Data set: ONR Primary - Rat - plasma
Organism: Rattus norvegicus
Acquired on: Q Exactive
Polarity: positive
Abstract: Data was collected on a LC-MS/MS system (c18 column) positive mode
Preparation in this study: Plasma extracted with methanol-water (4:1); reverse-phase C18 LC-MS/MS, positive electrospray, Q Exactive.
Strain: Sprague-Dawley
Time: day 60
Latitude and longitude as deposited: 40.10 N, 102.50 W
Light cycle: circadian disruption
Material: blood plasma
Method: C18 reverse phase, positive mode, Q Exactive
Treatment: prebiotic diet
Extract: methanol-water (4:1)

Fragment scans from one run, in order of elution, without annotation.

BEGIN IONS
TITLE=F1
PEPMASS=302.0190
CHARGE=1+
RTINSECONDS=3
70.0654 24
71.9293 6
72.9374 12
90.9477 13
97.0760 5
99.0914 5
99.9477 3
112.0994 100
114.9351 4
117.9586 4
130.9662 9
132.9456 6
157.0057 9
174.0083 3
229.9989 3
243.0065 4
302.0189 15
END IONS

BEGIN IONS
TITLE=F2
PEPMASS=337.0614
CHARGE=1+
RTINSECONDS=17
62.9821 4
72.0809 2
80.9479 3
132.0031 17
134.0188 1
138.0524 7
140.0680 2
146.0186 5
160.0345 4
164.0293 4
175.0454 9
178.0085 6
182.0419 1
189.0607 2
203.0765 14
204.0243 29
205.0278 1
217.0560 6
221.0524 2
221.0873 6
233.0506 6
235.0662 2
247.0664 6
261.0454 4
265.0643 2
279.0558 18
293.0710 1
337.0614 100
END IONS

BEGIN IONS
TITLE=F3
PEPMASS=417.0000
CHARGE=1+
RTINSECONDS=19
62.9822 4
80.9479 9
135.0029 6
191.0407 3
199.9903 27
255.0326 7
269.0477 8
337.0339 6
359.0431 10
381.0256 100
END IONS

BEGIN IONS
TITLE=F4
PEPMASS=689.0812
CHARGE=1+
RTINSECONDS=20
182.0427 7
315.0793 100
316.0834 5
353.0343 15
396.9908 12
END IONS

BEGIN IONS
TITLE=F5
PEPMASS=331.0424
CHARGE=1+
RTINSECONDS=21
56.9653 35
72.9598 6
125.1072 11
128.0020 5
142.0174 8
144.0331 7
146.0124 5
162.0074 5
164.0229 14
172.0280 6
181.0646 7
182.0337 5
183.0433 5
197.0594 6
199.0753 23
200.0228 7
201.0547 9
213.0543 5
217.0860 10
225.0546 66
231.0647 6
243.0650 64
251.0333 6
261.0756 15
269.0441 35
287.0546 100
288.0561 4
305.0651 32
END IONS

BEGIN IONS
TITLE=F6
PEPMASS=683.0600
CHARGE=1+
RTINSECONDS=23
72.0810 7
233.2421 4
247.0679 4
284.7286 4
315.0790 100
316.0825 20
320.9368 5
337.0511 5
390.9816 16
399.6808 4
408.9841 17
426.9926 6
599.8005 5
683.0604 6
END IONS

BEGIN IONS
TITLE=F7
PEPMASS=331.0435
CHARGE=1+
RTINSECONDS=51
56.9652 35
72.9599 4
125.1078 5
142.0172 4
160.0276 5
162.0061 4
164.0233 15
172.0280 3
182.0331 5
183.0447 4
190.0380 4
197.0589 6
199.0749 23
217.0854 7
225.0547 59
243.0646 62
251.0328 5
261.0758 20
269.0441 29
287.0545 100
305.0638 27
331.0454 51
END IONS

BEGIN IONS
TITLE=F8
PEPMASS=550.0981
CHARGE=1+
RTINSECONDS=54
112.0996 5
146.0598 18
188.0704 100
189.0735 4
205.0970 30
302.0186 7
346.0093 5
END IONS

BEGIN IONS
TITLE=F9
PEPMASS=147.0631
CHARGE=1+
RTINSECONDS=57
91.0542 7
118.0650 100
119.0685 16
147.0635 5
END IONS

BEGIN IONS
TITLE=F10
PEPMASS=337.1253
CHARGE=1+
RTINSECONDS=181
73.0945 5
116.9658 6
267.0409 7
288.1015 7
337.1241 100
END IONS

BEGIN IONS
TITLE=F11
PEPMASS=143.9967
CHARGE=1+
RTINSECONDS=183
84.9597 100
97.0076 21
102.9701 24
120.0235 53
120.9810 10
121.9657 8
122.0191 81
END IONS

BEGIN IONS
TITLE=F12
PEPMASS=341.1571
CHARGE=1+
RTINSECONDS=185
74.9565 3
293.1548 3
341.1570 100
END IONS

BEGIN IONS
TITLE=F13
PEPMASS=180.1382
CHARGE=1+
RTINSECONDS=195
56.9653 100
57.9350 4
72.9373 6
90.9588 3
97.9913 41
113.9634 5
116.0017 52
116.9719 58
121.1020 4
134.0127 31
138.9584 4
139.9879 16
148.9618 5
155.9745 17
156.9711 5
175.0280 23
180.1380 69
END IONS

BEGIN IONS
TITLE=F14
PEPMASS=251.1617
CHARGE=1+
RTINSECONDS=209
84.9598 3
229.0741 3
251.1611 100
END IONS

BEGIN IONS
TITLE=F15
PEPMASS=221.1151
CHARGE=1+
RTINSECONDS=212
84.9601 7
90.9769 7
113.9632 5
156.9695 21
165.8917 5
221.1153 100
END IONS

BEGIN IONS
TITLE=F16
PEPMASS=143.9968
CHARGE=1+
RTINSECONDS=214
84.9598 94
97.0076 30
102.9703 24
120.0235 56
120.9808 11
121.9660 11
122.0192 100
END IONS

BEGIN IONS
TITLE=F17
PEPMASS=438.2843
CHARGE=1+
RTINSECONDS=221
71.9050 6
122.8637 6
192.1407 6
209.0462 7
273.8980 7
274.2166 47
292.2275 9
298.7601 7
315.1295 7
330.7875 7
334.1873 6
379.3979 8
396.0042 8
416.2937 8
438.2855 100
END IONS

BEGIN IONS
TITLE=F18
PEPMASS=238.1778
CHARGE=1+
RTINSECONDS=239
69.0450 25
79.0306 6
109.9569 5
124.9586 5
238.1774 100
END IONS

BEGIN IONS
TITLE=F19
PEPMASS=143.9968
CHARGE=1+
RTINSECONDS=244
60.9581 6
79.0180 9
84.9598 95
88.0232 9
97.0077 23
102.9703 19
120.0236 46
120.9805 10
121.9662 17
122.0192 100
END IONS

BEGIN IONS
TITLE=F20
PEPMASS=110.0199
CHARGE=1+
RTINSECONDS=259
67.0545 6
72.9374 3
77.9990 6
86.0065 3
87.0040 100
96.0092 13
END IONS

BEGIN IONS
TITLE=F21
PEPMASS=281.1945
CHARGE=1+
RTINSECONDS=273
83.0218 10
213.2301 5
221.1630 20
281.1940 100
END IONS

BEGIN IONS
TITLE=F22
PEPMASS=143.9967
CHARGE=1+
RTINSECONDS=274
60.9580 6
62.9294 6
79.0180 17
84.9598 80
88.0233 13
97.0076 23
102.9702 23
103.9555 3
120.0236 44
120.9647 5
120.9811 10
121.9661 40
122.0192 100
END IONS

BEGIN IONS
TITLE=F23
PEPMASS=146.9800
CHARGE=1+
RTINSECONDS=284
64.9275 22
91.0541 4
105.9537 11
119.0854 4
122.0188 4
123.9643 100
124.0149 31
130.0289 7
142.0252 4
END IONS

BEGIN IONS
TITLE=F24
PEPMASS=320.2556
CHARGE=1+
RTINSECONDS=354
50.0119 3
84.0793 3
89.0597 22
95.1122 3
153.9203 4
217.9897 4
256.8424 5
274.8514 16
279.1912 4
320.2555 100
END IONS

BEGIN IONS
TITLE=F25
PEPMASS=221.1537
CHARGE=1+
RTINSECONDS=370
57.0703 3
72.9374 7
90.9478 8
113.9638 12
131.9743 4
133.9532 4
138.9588 26
156.9696 100
157.9714 3
174.9798 5
179.9859 4
END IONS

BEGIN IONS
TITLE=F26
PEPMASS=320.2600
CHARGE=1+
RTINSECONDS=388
85.0811 6
85.8756 6
108.9127 6
171.9377 6
176.8415 6
219.8775 7
246.8582 6
256.8412 12
274.8525 32
320.2561 100
END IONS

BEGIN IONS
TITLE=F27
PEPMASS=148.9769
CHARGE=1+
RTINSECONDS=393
54.0501 10
59.9700 11
67.9353 16
90.9030 53
107.9506 18
121.0283 100
125.9611 58
130.0288 18
130.9663 18
140.9512 13
142.9825 11
148.9772 48
END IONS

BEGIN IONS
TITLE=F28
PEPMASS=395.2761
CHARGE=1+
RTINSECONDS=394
50.0686 5
239.9425 5
240.9447 6
395.2766 100
END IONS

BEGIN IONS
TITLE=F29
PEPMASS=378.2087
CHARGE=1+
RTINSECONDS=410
77.0815 5
101.0343 4
162.8809 5
290.1825 5
335.1661 45
337.1825 100
338.1870 6
353.1775 9
355.1935 71
356.1963 7
END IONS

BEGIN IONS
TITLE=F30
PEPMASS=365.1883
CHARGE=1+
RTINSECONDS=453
70.9582 4
72.9374 7
90.9475 5
249.0785 3
279.1039 16
281.1196 27
283.1349 11
297.1137 7
299.1300 27
301.1454 100
302.1489 9
319.1562 87
320.1595 7
324.1607 6
337.1665 8
342.1716 5
END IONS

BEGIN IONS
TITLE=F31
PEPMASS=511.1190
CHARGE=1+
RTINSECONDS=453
96.9826 6
208.8826 6
301.1443 7
391.0870 36
429.0631 20
447.0761 100
465.0861 29
470.9487 7
END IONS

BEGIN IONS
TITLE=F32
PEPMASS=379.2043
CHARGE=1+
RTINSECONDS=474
90.1265 3
97.1176 3
224.8546 3
293.1200 13
295.1347 25
297.1511 18
313.1442 17
315.1607 100
316.1676 7
332.9058 4
333.1723 67
338.1730 4
END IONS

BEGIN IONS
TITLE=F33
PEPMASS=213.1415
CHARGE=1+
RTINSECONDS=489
90.9032 11
131.9297 38
145.0428 4
149.9403 100
167.9512 8
172.9563 6
213.1416 11
END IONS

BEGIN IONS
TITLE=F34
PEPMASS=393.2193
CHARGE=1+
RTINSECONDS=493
72.9374 5
90.9475 4
307.1350 19
309.1499 23
311.1659 14
325.1457 3
327.1610 20
329.1768 100
330.1818 5
347.1871 43
348.1945 3
END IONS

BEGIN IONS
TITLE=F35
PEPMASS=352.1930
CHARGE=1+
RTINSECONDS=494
70.9580 5
72.9371 14
81.0700 4
200.8224 4
200.8797 4
305.9167 4
307.1349 34
309.1497 56
311.1653 15
325.1457 6
327.1609 32
329.1772 100
330.1813 8
347.1884 55
348.1913 5
END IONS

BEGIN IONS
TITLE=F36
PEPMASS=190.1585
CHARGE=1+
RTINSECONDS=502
52.9091 3
58.9057 3
85.8742 4
147.1006 4
149.0235 37
167.9517 4
190.1587 100
END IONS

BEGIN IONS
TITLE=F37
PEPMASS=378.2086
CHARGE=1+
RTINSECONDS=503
72.9374 8
74.9271 5
90.9477 5
93.1017 5
179.0518 6
218.8681 7
308.8981 6
335.1664 69
336.1674 6
337.1823 88
353.1747 6
355.1936 100
END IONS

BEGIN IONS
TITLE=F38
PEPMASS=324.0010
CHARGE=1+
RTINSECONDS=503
105.0426 3
107.0580 15
112.9295 12
129.9323 4
158.9589 14
181.9511 13
196.9380 11
196.9985 19
198.9542 22
200.9686 4
212.9690 14
222.9527 4
238.0006 15
239.0081 17
251.9796 10
264.9880 100
281.9897 9
282.9977 12
324.0004 24
END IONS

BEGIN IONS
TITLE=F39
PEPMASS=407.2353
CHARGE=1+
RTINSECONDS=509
80.0543 5
225.8853 6
321.1510 23
323.1667 36
325.1818 7
341.1769 9
343.1928 100
344.1975 9
360.3212 10
361.2025 23
378.9770 6
END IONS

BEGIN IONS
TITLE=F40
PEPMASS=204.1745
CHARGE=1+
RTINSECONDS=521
72.9373 7
90.9475 4
112.9667 4
113.9636 100
131.9742 52
154.9902 8
204.1746 73
END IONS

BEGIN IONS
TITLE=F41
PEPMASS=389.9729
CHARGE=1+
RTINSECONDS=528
54.9988 4
104.9924 8
118.0332 5
130.9954 9
132.0031 79
133.8710 5
146.0189 44
149.8992 9
169.9247 5
204.9406 20
218.9556 11
222.9517 11
247.9833 9
251.9924 20
253.0249 19
273.9622 43
279.0029 42
287.9776 5
291.9726 100
301.9932 64
302.9956 5
304.9802 10
321.9833 27
345.9845 43
376.2210 6
389.9732 38
END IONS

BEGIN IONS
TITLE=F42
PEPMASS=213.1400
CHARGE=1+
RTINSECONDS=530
90.9032 11
129.0480 8
131.9297 41
145.0425 10
149.9404 100
167.9508 8
172.9562 5
195.1309 5
213.1401 48
END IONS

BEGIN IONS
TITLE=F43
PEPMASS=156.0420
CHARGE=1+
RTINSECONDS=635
67.9680 21
76.0920 24
115.9637 100
133.9748 27
156.0420 54
END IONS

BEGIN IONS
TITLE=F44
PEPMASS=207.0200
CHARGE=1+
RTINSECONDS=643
91.9097 4
111.9321 3
115.9639 100
133.9744 43
152.1411 3
165.9901 4
184.0010 12
END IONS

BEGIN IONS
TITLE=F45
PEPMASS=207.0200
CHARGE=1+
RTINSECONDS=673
114.0578 4
115.9639 100
133.9749 42
165.9909 5
184.0017 12
END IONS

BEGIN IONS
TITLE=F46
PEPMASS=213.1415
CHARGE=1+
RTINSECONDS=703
61.0197 4
89.9503 4
101.9584 4
129.0476 33
131.0274 5
131.9299 24
145.0426 39
149.9403 48
161.9113 4
179.0999 5
195.1313 26
197.1097 10
213.1420 100
END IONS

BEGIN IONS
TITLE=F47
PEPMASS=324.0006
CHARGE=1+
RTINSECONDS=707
105.0423 8
107.0579 12
112.9294 8
129.9318 5
158.9588 17
181.9508 11
182.9952 6
195.9671 7
196.9380 9
196.9982 21
198.9535 26
200.9692 3
212.9694 18
222.9539 4
238.0003 10
239.0087 18
251.9814 11
264.9880 100
265.9894 7
281.9906 9
282.9986 10
324.0013 22
END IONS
